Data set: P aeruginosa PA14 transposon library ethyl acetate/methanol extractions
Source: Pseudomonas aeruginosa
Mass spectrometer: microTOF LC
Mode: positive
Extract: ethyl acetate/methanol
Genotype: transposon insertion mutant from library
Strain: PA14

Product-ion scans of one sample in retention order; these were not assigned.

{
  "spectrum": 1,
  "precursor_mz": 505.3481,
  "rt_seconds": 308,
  "data": [[69.071,3],[81.072,4],[83.089,2],[93.071,3],[95.084,3],[97.068,3],[107.092,3],[109.104,5],[111.121,6],[135.118,35],[136.122,2],[153.129,100],[154.133,12],[161.132,3],[171.140,53],[172.142,5]]
}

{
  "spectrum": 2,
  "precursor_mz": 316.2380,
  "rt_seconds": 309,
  "data": [[144.051,6],[146.060,8],[147.069,7],[158.062,9],[159.070,100],[160.076,14],[162.058,17],[172.078,14],[173.081,6],[174.057,10],[175.066,48],[176.073,12],[184.079,5],[186.093,33],[187.085,3],[188.075,24],[189.086,4],[200.106,4],[214.121,6],[216.107,3],[225.110,3],[228.136,5],[242.157,7],[245.111,4],[269.279,3],[272.174,3],[298.222,9],[314.214,70]]
}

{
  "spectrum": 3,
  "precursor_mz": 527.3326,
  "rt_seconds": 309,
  "data": [[154.138,3],[158.995,3],[169.053,9],[184.080,3],[187.059,15],[193.122,3],[201.013,3],[203.025,6],[203.097,3],[205.073,4],[211.133,75],[212.138,6],[213.138,3],[245.031,3],[263.034,3],[263.118,4],[287.127,8],[298.238,3],[314.096,3],[321.367,4],[357.192,83],[358.197,7],[359.197,5],[373.153,4],[381.261,100],[382.272,14],[447.349,5],[524.392,4]]
}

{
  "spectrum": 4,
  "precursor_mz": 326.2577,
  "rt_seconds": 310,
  "data": [[147.071,2],[158.064,4],[159.069,38],[160.078,14],[165.162,2],[172.078,92],[173.087,17],[174.062,4],[182.105,3],[184.075,38],[185.083,20],[186.093,11],[197.093,3],[198.094,25],[199.102,15],[200.111,4],[210.098,3],[212.109,5],[213.121,4],[214.123,5],[224.112,4],[225.115,6],[226.128,3],[242.160,3],[256.182,5],[303.256,2],[315.272,4],[324.235,100]]
}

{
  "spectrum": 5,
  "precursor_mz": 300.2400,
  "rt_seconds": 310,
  "data": [[146.057,12],[159.072,41],[168.077,10],[172.075,31],[173.081,10],[174.085,9],[175.064,30],[184.073,23],[185.089,32],[187.088,12],[198.092,7],[199.062,13],[209.081,8],[214.151,9],[242.097,8],[267.827,13],[298.219,100]]
}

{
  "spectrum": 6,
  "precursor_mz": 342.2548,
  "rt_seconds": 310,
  "data": [[159.070,100],[160.074,28],[161.083,18],[162.058,23],[167.076,15],[172.080,85],[174.059,14],[175.067,35],[176.078,19],[177.083,14],[182.097,12],[184.079,54],[185.083,18],[186.092,30],[188.080,17],[196.077,26],[198.093,42],[199.095,15],[210.098,18],[214.094,20],[228.145,13],[238.126,16],[244.134,12],[252.139,15],[282.217,12],[322.225,20],[324.239,34],[340.232,87]]
}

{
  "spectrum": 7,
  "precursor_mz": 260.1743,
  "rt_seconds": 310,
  "data": [[107.046,23],[116.051,47],[146.057,75],[147.072,16],[148.074,22],[164.066,23],[173.094,28],[175.064,100],[176.066,67],[182.062,28],[186.056,29],[187.059,21],[188.072,84],[202.090,23],[235.938,22],[258.152,56]]
}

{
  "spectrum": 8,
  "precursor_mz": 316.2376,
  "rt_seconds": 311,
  "data": [[120.041,5],[130.066,4],[145.049,4],[147.066,4],[158.062,8],[159.070,63],[160.071,9],[162.057,19],[172.078,36],[173.085,8],[174.055,4],[175.067,26],[176.071,10],[177.077,7],[185.050,4],[186.091,28],[188.070,23],[200.109,6],[214.122,5],[221.102,4],[228.109,7],[229.144,4],[230.129,5],[232.057,4],[264.127,4],[296.337,5],[298.215,10],[314.213,100]]
}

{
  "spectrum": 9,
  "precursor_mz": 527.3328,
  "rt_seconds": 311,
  "data": [[151.044,2],[153.127,3],[169.051,7],[173.010,3],[183.105,2],[187.058,12],[193.120,5],[201.013,4],[209.091,3],[211.133,64],[212.138,8],[229.137,3],[239.160,3],[242.153,2],[263.048,5],[263.123,3],[269.105,2],[287.116,3],[357.188,59],[358.193,8],[359.188,5],[381.261,100],[382.267,16],[383.268,3],[385.209,3],[404.082,3],[469.275,3],[503.542,4]]
}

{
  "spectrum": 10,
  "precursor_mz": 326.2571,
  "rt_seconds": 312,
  "data": [[129.036,3],[145.055,3],[146.030,7],[158.056,4],[159.072,29],[160.078,8],[161.084,4],[167.076,3],[172.078,100],[173.086,32],[177.041,3],[178.034,4],[184.076,34],[185.081,15],[186.094,16],[190.034,8],[198.095,50],[199.104,13],[200.106,10],[212.104,5],[214.122,5],[224.114,6],[225.110,3],[226.118,4],[254.164,3],[270.169,4],[296.205,3],[324.234,81]]
}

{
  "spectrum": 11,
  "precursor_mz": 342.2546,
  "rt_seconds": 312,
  "data": [[114.948,11],[115.044,12],[144.045,14],[156.083,17],[159.071,90],[162.053,15],[172.077,64],[173.094,11],[175.063,21],[176.071,17],[178.085,15],[183.073,15],[184.074,58],[185.083,21],[186.091,49],[196.074,18],[198.093,49],[201.104,15],[205.073,13],[228.134,27],[230.114,18],[238.122,28],[266.161,14],[270.148,14],[290.767,16],[322.220,14],[324.231,59],[340.230,100]]
}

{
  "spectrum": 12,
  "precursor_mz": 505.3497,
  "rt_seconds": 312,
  "data": [[79.053,2],[83.086,3],[93.073,3],[97.067,4],[107.091,5],[109.103,4],[111.112,2],[115.080,4],[135.120,21],[136.122,2],[153.130,100],[154.132,12],[171.141,47],[172.144,4]]
}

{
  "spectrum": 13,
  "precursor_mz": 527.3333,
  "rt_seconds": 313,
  "data": [[116.134,3],[119.092,4],[127.038,4],[135.004,4],[147.060,4],[169.057,6],[172.139,4],[183.104,3],[184.072,5],[185.015,4],[185.085,5],[187.063,5],[211.134,80],[212.140,6],[221.045,4],[256.211,4],[260.174,8],[288.110,4],[305.139,4],[314.100,5],[339.128,4],[355.165,4],[357.189,88],[358.192,16],[359.183,4],[381.262,100],[382.267,17],[411.302,5]]
}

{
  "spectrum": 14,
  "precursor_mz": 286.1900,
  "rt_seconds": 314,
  "data": [[85.027,4],[114.969,6],[118.067,4],[128.053,3],[146.063,19],[147.069,17],[159.071,4],[162.064,8],[170.096,3],[174.055,8],[175.065,55],[176.072,6],[183.079,3],[185.081,3],[186.057,100],[187.063,11],[188.070,21],[189.077,10],[198.094,4],[201.077,4],[202.092,9],[210.189,3],[214.088,7],[216.107,3],[247.151,4],[273.173,4],[284.164,3],[284.347,3]]
}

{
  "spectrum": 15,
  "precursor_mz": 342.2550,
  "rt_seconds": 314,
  "data": [[123.083,17],[143.068,15],[144.045,18],[157.088,22],[159.073,100],[160.082,17],[162.064,24],[169.026,14],[172.080,79],[175.070,17],[184.076,25],[185.093,28],[186.057,18],[197.093,14],[198.095,76],[199.098,25],[200.104,18],[208.105,14],[209.081,18],[214.114,15],[215.124,15],[226.120,18],[229.047,17],[244.136,22],[268.161,18],[293.676,18],[324.231,24],[340.228,95]]
}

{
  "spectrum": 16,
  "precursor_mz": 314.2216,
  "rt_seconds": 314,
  "data": [[85.027,9],[91.055,42],[139.011,8],[146.063,35],[147.060,7],[149.025,29],[150.027,12],[156.083,9],[158.064,8],[159.076,10],[172.081,13],[174.056,15],[175.065,100],[176.069,26],[184.068,9],[185.085,7],[186.060,24],[188.073,35],[189.083,24],[200.071,15],[212.078,9],[214.119,8],[227.093,10],[244.134,7],[245.108,16],[258.142,7],[263.120,8],[312.214,16]]
}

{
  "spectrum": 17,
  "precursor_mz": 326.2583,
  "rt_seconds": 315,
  "data": [[145.055,4],[159.071,37],[160.079,13],[168.085,2],[170.063,2],[172.079,100],[173.084,25],[174.090,2],[180.084,2],[182.097,2],[183.070,11],[184.079,37],[185.086,15],[186.095,10],[187.100,3],[196.077,3],[198.094,42],[199.099,12],[200.109,3],[210.095,3],[212.106,4],[224.110,2],[225.119,6],[226.127,2],[228.143,3],[256.172,2],[270.198,2],[324.236,95]]
}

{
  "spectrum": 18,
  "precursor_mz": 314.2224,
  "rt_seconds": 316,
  "data": [[98.974,10],[129.065,11],[143.114,11],[147.068,12],[148.070,10],[149.030,15],[153.143,11],[159.070,22],[161.043,13],[174.057,22],[175.066,100],[176.069,14],[183.070,11],[184.079,17],[186.059,25],[187.059,12],[188.073,39],[198.096,19],[209.096,12],[214.088,14],[225.119,12],[227.098,18],[229.144,10],[231.059,10],[245.113,32],[258.147,10],[273.206,11],[312.226,20]]
}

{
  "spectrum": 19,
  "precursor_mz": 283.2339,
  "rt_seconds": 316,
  "data": [[95.045,20],[96.952,24],[105.064,16],[114.962,19],[129.036,21],[132.081,25],[146.065,25],[149.025,31],[150.029,43],[151.021,23],[154.994,18],[159.067,30],[160.082,17],[165.088,31],[174.076,17],[175.062,34],[176.075,19],[184.076,16],[186.059,100],[201.086,30],[214.088,20],[225.033,14],[247.151,31],[253.119,26],[268.172,15]]
}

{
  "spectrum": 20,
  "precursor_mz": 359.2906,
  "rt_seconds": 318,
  "data": [[69.071,6],[79.059,10],[83.085,20],[87.049,6],[93.071,24],[95.092,4],[97.065,19],[99.082,6],[101.059,7],[107.090,23],[109.105,43],[110.115,6],[111.117,24],[134.957,5],[135.118,55],[136.123,25],[153.131,100],[154.134,21],[171.142,11],[172.148,9],[216.126,8],[233.127,5],[261.111,7],[356.332,6]]
}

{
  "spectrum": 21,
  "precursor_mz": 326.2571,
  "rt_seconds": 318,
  "data": [[120.061,9],[137.004,8],[145.050,9],[158.064,21],[159.069,47],[160.079,29],[172.079,84],[173.086,49],[180.082,7],[184.079,30],[185.094,30],[186.097,9],[190.037,17],[198.094,17],[199.103,7],[200.108,12],[201.132,7],[210.079,9],[214.135,7],[225.120,8],[240.148,7],[242.157,10],[252.138,8],[255.151,9],[256.165,10],[268.172,7],[281.314,10],[324.233,100]]
}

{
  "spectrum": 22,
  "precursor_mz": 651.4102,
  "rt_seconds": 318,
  "data": [[85.028,15],[97.075,5],[111.053,6],[111.107,5],[129.062,13],[135.121,13],[143.038,6],[153.132,100],[154.137,13],[163.056,7],[170.913,5],[171.063,11],[171.141,96],[172.145,8],[189.148,11],[190.167,5],[201.078,8],[203.043,5],[239.088,6],[240.128,8],[257.102,21],[275.119,7],[276.122,8],[288.187,5],[293.125,5],[326.266,5],[375.234,11],[649.455,10]]
}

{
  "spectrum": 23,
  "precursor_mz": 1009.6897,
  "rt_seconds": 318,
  "data": [[111.048,4],[129.059,2],[135.119,9],[147.067,3],[153.131,55],[154.133,9],[171.142,100],[172.145,11],[189.152,38],[190.155,3],[239.094,6],[257.108,4],[275.116,6],[293.126,13],[323.261,4],[341.270,15],[342.278,2],[359.280,19],[360.285,5]]
}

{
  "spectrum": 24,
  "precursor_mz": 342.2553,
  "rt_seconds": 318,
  "data": [[113.098,17],[147.068,15],[153.124,13],[158.060,17],[159.067,100],[160.082,30],[162.060,17],[171.071,15],[172.080,83],[173.086,34],[174.065,16],[175.069,49],[176.073,13],[184.081,36],[186.097,57],[188.074,29],[198.093,23],[199.115,26],[200.108,24],[212.103,13],[228.138,34],[230.120,18],[238.117,15],[244.133,21],[260.144,14],[301.135,17],[324.236,36],[325.241,13]]
}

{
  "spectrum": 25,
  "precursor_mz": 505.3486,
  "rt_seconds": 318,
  "data": [[81.071,3],[83.086,2],[93.070,3],[97.065,8],[107.087,5],[111.117,10],[135.119,36],[136.120,4],[153.131,100],[154.134,10],[171.141,47],[172.144,4],[189.150,3]]
}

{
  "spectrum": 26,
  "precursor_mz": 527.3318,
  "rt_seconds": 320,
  "data": [[85.027,4],[169.051,7],[183.100,4],[187.068,9],[191.020,5],[211.132,62],[212.137,12],[213.138,5],[221.036,4],[229.138,4],[245.110,5],[263.118,5],[269.102,4],[269.259,4],[289.117,3],[295.153,3],[300.135,5],[305.133,7],[329.166,4],[331.223,5],[349.149,4],[357.189,84],[358.195,17],[359.201,4],[381.264,100],[382.269,18],[383.256,7],[481.324,3]]
}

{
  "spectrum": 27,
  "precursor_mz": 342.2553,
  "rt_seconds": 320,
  "data": [[131.064,12],[132.051,10],[145.050,11],[159.071,71],[160.073,22],[162.060,12],[170.106,10],[171.071,9],[172.078,100],[175.065,27],[176.071,16],[184.083,12],[186.096,41],[187.093,11],[188.075,13],[200.109,73],[212.112,23],[213.110,11],[214.126,26],[217.102,12],[229.154,11],[230.120,10],[244.134,34],[245.141,11],[269.186,11],[324.236,69],[325.240,41],[340.225,21]]
}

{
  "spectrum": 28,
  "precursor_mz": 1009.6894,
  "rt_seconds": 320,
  "data": [[111.118,6],[127.046,2],[129.055,3],[135.121,5],[147.068,7],[153.130,60],[154.133,6],[171.064,2],[171.141,100],[172.144,12],[189.150,42],[190.155,5],[239.096,5],[258.106,3],[275.123,3],[293.128,9],[294.122,4],[323.267,2],[341.271,10],[342.284,3],[359.283,9],[360.278,4]]
}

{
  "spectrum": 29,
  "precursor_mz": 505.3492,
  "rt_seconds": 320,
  "data": [[70.075,2],[93.072,2],[95.101,2],[97.065,4],[98.070,2],[107.083,5],[109.103,4],[111.116,6],[112.091,2],[115.078,2],[135.119,30],[136.122,3],[144.107,2],[153.131,100],[154.133,7],[157.160,2],[171.142,41],[172.143,4],[181.160,3],[188.010,3],[319.121,2]]
}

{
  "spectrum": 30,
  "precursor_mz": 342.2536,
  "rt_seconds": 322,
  "data": [[69.071,23],[131.079,18],[144.045,20],[146.064,19],[159.067,99],[160.069,46],[172.076,63],[173.085,20],[175.063,100],[176.075,19],[178.136,20],[185.092,28],[186.092,27],[191.081,21],[200.120,20],[214.125,19],[228.142,36],[230.139,22],[231.078,19],[244.139,20],[254.154,22],[258.163,25],[266.099,21],[302.203,19],[325.229,24],[326.241,19],[340.254,22],[340.356,25]]
}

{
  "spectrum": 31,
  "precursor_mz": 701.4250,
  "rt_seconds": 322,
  "data": [[71.055,11],[168.041,11],[169.048,18],[181.160,14],[187.059,12],[211.133,49],[216.126,9],[229.067,10],[240.186,9],[315.108,94],[316.112,8],[333.121,14],[345.158,13],[357.307,10],[359.128,10],[404.236,10],[409.297,100],[410.300,56],[411.293,10],[459.195,15],[495.678,14],[497.254,14],[503.249,47],[504.249,16],[509.222,10],[528.590,16],[555.356,44],[556.331,18]]
}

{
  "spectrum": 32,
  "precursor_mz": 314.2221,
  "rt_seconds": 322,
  "data": [[146.066,24],[147.060,10],[154.067,12],[158.056,29],[159.067,32],[168.086,15],[171.104,11],[174.056,17],[175.066,100],[176.075,12],[183.070,10],[184.080,58],[186.054,46],[188.077,40],[190.087,13],[198.087,21],[200.075,20],[201.122,13],[212.059,18],[217.111,13],[221.111,13],[226.086,11],[228.110,25],[229.096,12],[260.062,14],[284.207,15],[296.337,11],[312.232,92]]
}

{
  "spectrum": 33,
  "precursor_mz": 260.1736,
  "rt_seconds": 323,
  "data": [[147.071,33],[148.072,11],[162.055,14],[175.066,100],[176.074,22],[177.074,14],[178.068,14],[186.057,10],[188.077,12],[214.153,11],[258.163,20],[258.276,16]]
}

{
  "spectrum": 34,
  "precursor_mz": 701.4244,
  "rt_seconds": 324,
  "data": [[85.033,7],[167.002,6],[169.047,10],[187.053,9],[211.132,16],[239.158,9],[263.113,5],[315.108,62],[316.110,16],[329.138,5],[331.176,5],[333.118,23],[357.193,10],[373.166,5],[375.237,6],[394.214,5],[405.275,6],[409.184,5],[409.293,100],[409.435,7],[410.299,27],[455.338,6],[485.233,6],[503.242,12],[531.272,14],[555.353,24],[556.349,13],[558.004,7]]
}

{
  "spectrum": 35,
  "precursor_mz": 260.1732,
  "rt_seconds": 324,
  "data": [[119.078,8],[130.067,12],[146.062,27],[147.068,27],[159.043,11],[162.056,7],[175.065,100],[176.076,31],[186.074,5],[187.059,10],[188.070,8],[200.111,9],[209.081,7],[214.088,11],[258.152,9]]
}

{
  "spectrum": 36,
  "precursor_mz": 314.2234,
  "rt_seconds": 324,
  "data": [[146.064,28],[147.068,15],[159.069,13],[172.072,17],[173.077,12],[174.057,25],[175.065,100],[176.067,25],[182.088,11],[183.847,11],[184.083,11],[186.061,62],[188.072,40],[189.084,21],[194.098,11],[199.066,21],[201.077,28],[202.090,14],[214.088,11],[221.035,15],[272.163,13],[283.059,12],[296.205,11],[312.207,22]]
}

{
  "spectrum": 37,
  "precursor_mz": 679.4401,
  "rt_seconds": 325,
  "data": [[83.054,6],[85.030,10],[111.044,9],[111.117,6],[129.055,7],[135.118,20],[147.071,6],[153.057,14],[153.129,93],[154.130,9],[163.150,61],[164.155,11],[171.066,8],[171.140,65],[172.142,7],[181.161,100],[182.165,14],[183.071,6],[189.148,12],[195.064,5],[199.171,81],[200.179,8],[201.078,6],[217.182,7],[239.094,13],[257.106,6],[275.114,15],[293.126,8]]
}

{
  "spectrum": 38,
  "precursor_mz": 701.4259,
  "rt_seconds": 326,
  "data": [[129.052,5],[167.002,9],[171.062,4],[171.146,4],[187.050,4],[211.134,23],[227.094,4],[239.180,4],[273.142,4],[315.108,100],[317.116,7],[329.118,4],[333.118,8],[334.146,5],[385.223,5],[392.091,4],[409.166,6],[409.293,86],[410.302,17],[411.286,4],[413.672,4],[503.249,18],[504.257,5],[520.736,4],[528.253,6],[531.277,7],[555.356,35],[556.354,7]]
}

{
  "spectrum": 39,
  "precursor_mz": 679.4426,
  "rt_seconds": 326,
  "data": [[83.084,5],[85.030,5],[97.067,6],[111.047,10],[111.119,6],[129.055,7],[135.120,14],[147.071,5],[153.057,18],[153.130,61],[154.132,8],[163.152,46],[164.154,8],[171.067,6],[171.140,71],[172.144,8],[181.161,90],[182.164,6],[189.146,4],[199.172,100],[200.172,11],[201.081,5],[213.079,5],[217.185,11],[239.096,12],[257.103,8],[275.115,10],[293.124,9]]
}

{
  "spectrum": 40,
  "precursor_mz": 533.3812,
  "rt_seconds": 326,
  "data": [[69.071,12],[81.072,35],[93.069,13],[95.088,11],[109.067,11],[111.120,16],[115.101,13],[121.104,14],[123.113,15],[127.075,11],[135.121,17],[137.135,23],[153.130,100],[154.132,65],[155.142,13],[161.135,16],[162.137,19],[163.150,55],[171.137,42],[172.148,10],[179.144,41],[180.150,13],[181.160,45],[182.161,10],[199.173,27],[258.143,11],[343.290,10],[477.318,11]]
}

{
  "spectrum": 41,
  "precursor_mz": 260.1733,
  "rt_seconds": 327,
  "data": [[146.057,32],[147.070,51],[160.074,12],[175.066,100],[175.920,9],[176.068,37],[186.052,23],[187.067,17],[188.070,24],[189.069,10],[200.120,12],[256.099,16],[258.150,12]]
}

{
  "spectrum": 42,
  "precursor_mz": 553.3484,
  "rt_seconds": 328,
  "data": [[115.078,9],[125.099,7],[169.052,19],[181.161,9],[191.029,5],[201.131,6],[211.134,88],[212.137,6],[214.125,7],[219.174,7],[252.177,7],[264.117,6],[268.172,9],[270.190,8],[279.926,6],[286.186,9],[297.238,7],[331.153,6],[357.189,79],[358.194,15],[385.226,8],[387.297,6],[395.215,6],[407.276,100],[408.278,32],[409.291,20],[410.476,11],[538.410,9]]
}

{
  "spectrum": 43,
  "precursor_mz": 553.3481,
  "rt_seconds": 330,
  "data": [[129.058,6],[158.995,8],[169.047,11],[177.011,7],[187.059,6],[199.165,6],[209.036,7],[211.137,93],[212.135,6],[229.144,6],[230.159,6],[259.158,6],[263.037,6],[298.337,7],[323.141,7],[331.142,6],[345.112,6],[357.191,87],[358.198,18],[359.201,10],[385.030,9],[391.170,7],[407.277,100],[408.281,20],[409.293,18],[411.225,6],[418.339,7],[424.266,6]]
}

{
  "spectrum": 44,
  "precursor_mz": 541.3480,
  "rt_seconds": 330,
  "data": [[143.000,12],[168.008,12],[182.054,11],[187.055,27],[211.134,18],[212.134,7],[225.149,38],[226.163,15],[228.171,7],[260.170,10],[268.162,11],[276.058,7],[277.181,12],[283.263,16],[286.178,11],[298.210,7],[337.095,7],[340.325,12],[357.188,42],[371.212,11],[377.327,8],[395.278,100],[396.288,22],[410.205,7],[411.238,8],[439.685,8],[525.313,8],[539.357,9]]
}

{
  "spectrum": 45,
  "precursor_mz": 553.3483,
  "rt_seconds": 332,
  "data": [[85.016,6],[166.154,9],[169.988,6],[187.061,11],[211.133,100],[212.135,20],[213.142,9],[220.145,10],[225.138,7],[237.151,13],[244.144,6],[268.168,6],[280.160,7],[297.127,7],[297.248,6],[311.211,6],[313.091,8],[329.103,7],[357.191,78],[358.194,11],[373.165,6],[384.204,7],[385.214,7],[407.277,52],[408.277,20],[409.296,22],[410.307,6],[411.206,7]]
}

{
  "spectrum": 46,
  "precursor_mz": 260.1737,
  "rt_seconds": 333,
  "data": [[136.937,16],[146.060,17],[147.067,29],[175.065,100],[176.067,18],[186.064,27],[188.070,22],[201.068,13],[202.090,14],[212.097,13],[258.142,12]]
}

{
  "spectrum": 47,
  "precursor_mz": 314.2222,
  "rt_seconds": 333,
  "data": [[146.062,29],[158.064,20],[161.051,42],[170.096,22],[172.081,18],[174.064,16],[175.066,100],[175.881,17],[176.075,14],[186.056,59],[188.077,29],[189.078,15],[202.117,14],[217.064,18],[268.192,13],[270.117,16],[270.200,14],[287.937,21],[296.205,16],[296.337,11],[308.092,15],[311.267,15],[312.193,16]]
}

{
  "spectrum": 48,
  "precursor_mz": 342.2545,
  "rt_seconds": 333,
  "data": [[105.038,25],[148.952,21],[158.056,36],[159.072,67],[162.064,28],[172.072,45],[173.085,27],[174.059,35],[175.062,24],[176.069,38],[184.072,56],[185.085,21],[186.086,25],[188.073,44],[189.077,20],[198.105,19],[200.066,27],[201.077,24],[214.090,42],[241.086,21],[273.195,21],[340.253,100]]
}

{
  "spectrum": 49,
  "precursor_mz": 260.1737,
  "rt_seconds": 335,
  "data": [[90.915,40],[133.064,36],[147.070,35],[148.082,23],[156.083,22],[158.064,23],[172.086,40],[173.077,31],[174.059,36],[175.065,100],[186.067,55],[187.058,28],[188.071,73],[189.086,26],[225.042,24]]
}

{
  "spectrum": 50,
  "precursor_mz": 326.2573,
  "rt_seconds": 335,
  "data": [[83.052,18],[85.033,23],[88.021,15],[117.063,16],[135.116,18],[144.045,32],[146.028,21],[155.073,14],[158.064,13],[159.070,100],[160.074,66],[160.978,15],[168.090,17],[170.055,14],[172.080,61],[174.085,18],[176.075,15],[184.078,90],[185.084,79],[186.092,60],[186.231,22],[190.034,27],[198.088,25],[229.076,19],[242.165,16],[270.190,18],[271.128,20],[292.160,17]]
}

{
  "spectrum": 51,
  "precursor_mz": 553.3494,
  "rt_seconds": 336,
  "data": [[129.058,4],[147.075,3],[169.049,11],[187.063,8],[204.170,3],[209.118,3],[211.134,81],[212.141,5],[239.164,3],[245.111,4],[258.146,4],[278.169,3],[281.124,4],[295.135,4],[298.348,3],[299.120,3],[313.114,3],[329.130,4],[357.191,93],[358.192,12],[359.191,6],[385.226,5],[407.277,100],[408.281,18],[409.189,3],[409.293,12],[410.307,3],[421.015,4]]
}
